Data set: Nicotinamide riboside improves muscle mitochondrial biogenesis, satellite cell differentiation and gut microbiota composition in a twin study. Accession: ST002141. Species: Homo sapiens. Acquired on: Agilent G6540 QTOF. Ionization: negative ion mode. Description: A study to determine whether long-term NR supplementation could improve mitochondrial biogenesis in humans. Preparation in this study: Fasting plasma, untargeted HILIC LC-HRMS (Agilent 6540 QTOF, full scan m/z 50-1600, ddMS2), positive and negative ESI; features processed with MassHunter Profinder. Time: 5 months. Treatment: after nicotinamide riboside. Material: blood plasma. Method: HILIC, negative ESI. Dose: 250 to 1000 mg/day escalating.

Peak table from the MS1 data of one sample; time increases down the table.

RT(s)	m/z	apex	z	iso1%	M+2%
373	620.993	9.8e2	-	-	-
374	299.918	1.1e3	-	-	-
374	180.990	1.1e3	-	-	-
374	314.989	1.0e3	-	-	-
375	572.997	9.9e2	-	-	-
375	617.000	9.8e2	-	-	-
375	386.991	9.7e2	-	-	-
375	450.995	1.3e3	-	-	-
375	548.996	1.1e3	-	-	-
375	344.987	1.1e3	-	-	-
375	336.991	1.0e3	-	-	-
375	552.997	1.0e3	-	-	-
375	496.994	9.2e2	-	-	-
376	350.993	1.4e3	-	-	-
376	381.101	1.3e3	-	-	-
376	281.035	1.3e3	-	-	-
376	423.003	1.2e3	-	-	-
376	515.002	1.1e3	-	-	-
376	499.001	1.1e3	-	-	-
376	624.998	1.0e3	-	-	-
376	420.994	1.0e3	-	-	-
376	636.998	9.9e2	-	-	-
376	484.997	9.9e2	-	-	-
376	428.997	9.5e2	-	-	-
376	271.000	9.4e2	-	-	-
376	478.995	9.3e2	-	-	-
376	341.001	1.2e3	-	-	-
376	438.995	1.2e3	-	-	-
376	400.992	1.2e3	-	-	-
376	432.997	1.2e3	-	-	-
376	404.995	1.2e3	-	-	-
376	505.000	1.1e3	-	-	-
376	444.991	1.0e3	-	-	-
376	494.992	1.0e3	-	-	-
376	614.996	9.9e2	-	-	-
376	711.004	9.3e2	-	-	-
377	396.993	1.3e3	-	-	-
377	619.001	1.1e3	-	-	-
377	440.996	1.1e3	-	-	-
377	338.995	1.1e3	-	-	-
